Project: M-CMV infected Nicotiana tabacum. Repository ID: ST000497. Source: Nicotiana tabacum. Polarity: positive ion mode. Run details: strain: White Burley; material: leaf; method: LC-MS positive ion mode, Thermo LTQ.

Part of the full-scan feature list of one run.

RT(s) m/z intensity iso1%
329 299.3 6.3e4 -
329 289.2 2.6e6 21
329 635.3 1.3e6 39
329 329.4 1.1e6 18
329 271.3 8.9e5 20
329 306.1 8.6e5 17
329 559.6 1.9e5 50
329 634.5 9.7e4 -
329 303.4 9.1e4 -
330 305.4 1.0e5 -
330 747.7 1.1e5 51
330 699.9 8.9e4 -
330 793.8 7.5e4 -
330 799.8 1.1e6 44
330 794.5 3.6e5 51
330 520.5 9.1e4 -
330 779.7 7.0e4 -
331 318.2 7.4e4 -
331 745.7 7.1e4 57
331 379.2 2.5e5 19
331 654.3 2.0e5 38
331 637.6 9.8e4 -
332 316.2 8.7e4 33
332 289.3 3.3e5 24
332 329.4 2.4e5 30
332 271.3 1.9e5 -
332 723.7 1.4e5 44
332 780.7 1.4e5 52
332 306.2 7.9e4 -
332 677.7 6.1e4 49
332 758.7 3.2e5 47
332 323.5 7.0e4 -
332 847.8 5.7e4 -
333 601.5 7.3e4 43
333 583.5 6.3e4 44
333 520.5 5.7e4 -
333 963.9 1.2e5 61
333 600.6 5.7e4 -
334 703.6 7.7e4 45
335 96.0 1.6e5 -
335 320.2 1.4e5 -
335 325.4 1.4e5 27
335 716.7 6.1e4 -
336 329.4 1.6e5 -
336 758.3 1.2e5 -
336 289.3 1.0e5 23
336 271.4 8.3e4 -
337 885.7 6.2e5 62
337 907.7 2.9e5 77
337 332.3 1.4e5 25
337 717.7 9.0e4 49
337 865.8 8.5e4 46
337 291.2 6.2e4 -
338 496.6 9.1e4 -
338 518.5 5.8e4 23
338 372.2 8.3e4 23
338 377.5 5.8e4 -
339 444.2 2.8e5 24
339 449.6 1.0e5 30
340 427.3 7.4e4 30
340 538.2 7.1e4 36
341 536.2 1.9e5 44
341 271.3 1.3e5 28
341 412.3 1.4e5 35
341 893.7 1.2e5 75
342 871.8 7.6e5 60
342 86.8 3.5e5 -
342 699.7 1.7e5 -
342 909.7 1.3e5 66
342 721.8 8.6e4 -
342 785.8 8.7e4 48
343 601.5 2.0e5 42
343 829.8 1.8e5 60
343 951.9 7.5e4 58
343 600.7 7.4e4 -
343 256.3 2.7e5 18
343 289.3 1.8e5 25
343 311.4 1.6e5 20
343 96.0 1.0e5 -
343 278.5 8.8e4 -
343 915.9 5.7e4 64
344 306.2 3.2e5 17
344 887.8 3.0e5 65
344 357.5 1.1e5 22
344 833.2 7.3e4 63
344 686.2 6.4e4 54
346 282.4 1.4e5 24
346 630.6 3.2e5 44
346 635.7 2.5e5 38
346 348.3 2.3e6 21
346 353.5 2.1e6 22
346 683.1 1.4e6 40
346 331.3 2.4e5 21
346 421.1 9.8e4 20
347 347.6 1.7e5 -
347 772.5 6.1e4 49
348 777.9 1.6e5 -
348 601.6 1.0e5 37
349 779.9 1.3e5 48
350 778.9 8.3e4 -
351 941.9 1.7e5 61
351 756.7 1.0e5 46
351 228.3 7.6e4 20
352 813.8 3.4e5 44
352 782.7 1.7e5 46
352 808.4 1.0e5 47
352 770.5 8.2e4 41
353 775.8 2.1e5 45
356 551.6 3.0e5 39
356 811.8 2.2e5 47
356 599.5 2.1e5 37
356 568.6 1.3e5 59
356 653.5 6.6e4 48
356 567.8 6.5e4 -
357 685.8 6.7e4 63
358 663.6 3.2e5 44
358 680.3 1.4e5 47
358 806.8 1.6e5 52
358 784.7 1.2e5 61
358 805.9 5.8e4 -
358 939.9 9.5e5 49
358 284.5 1.8e5 20
359 934.5 1.9e5 58
360 391.2 6.0e5 27
360 413.4 1.7e5 30
361 770.4 2.5e5 69
361 388.1 9.8e4 29
362 376.3 2.9e6 22
362 739.0 2.8e6 31
362 381.5 2.3e6 17
362 375.6 4.9e5 -
362 359.3 3.2e5 23
362 449.2 5.7e4 28
362 738.0 4.1e5 -
364 775.8 7.9e5 43
364 782.6 1.4e5 47
365 801.8 2.2e6 47
365 796.4 3.4e5 60
365 96.1 9.5e4 -
365 593.6 1.9e5 29
366 965.9 3.7e5 63
366 817.7 6.2e4 62
366 803.9 3.4e5 -
367 395.3 7.7e6 25
367 811.2 4.3e6 41
367 417.5 5.5e5 31
367 813.6 4.7e5 28
367 411.8 2.9e5 22
367 826.4 7.3e4 -
367 410.5 6.2e4 -
367 805.0 2.1e6 -
367 806.1 1.8e6 -
367 411.5 3.4e5 19
367 808.5 2.0e5 -
369 612.3 7.4e4 -
369 589.6 3.3e5 39
369 960.6 7.9e4 77
370 613.7 1.1e5 39
370 608.5 7.0e5 39
370 960.4 7.8e4 78
371 967.9 1.5e5 45
371 610.5 3.7e5 40
372 634.5 8.7e4 -
372 699.8 1.0e5 -
374 931.8 5.4e5 51
374 926.5 2.3e5 59
374 798.5 6.2e4 72
374 925.8 6.0e4 -
374 800.5 5.9e4 -
375 700.6 3.0e5 46
375 160.9 8.9e4 -
377 885.7 8.9e4 53
379 205.1 7.3e4 -
380 198.9 7.3e4 -
381 96.8 9.6e5 4
383 181.9 8.6e4 -
384 195.3 6.8e4 -
386 198.1 6.7e4 -
387 95.6 9.5e4 -
389 195.8 2.1e5 -
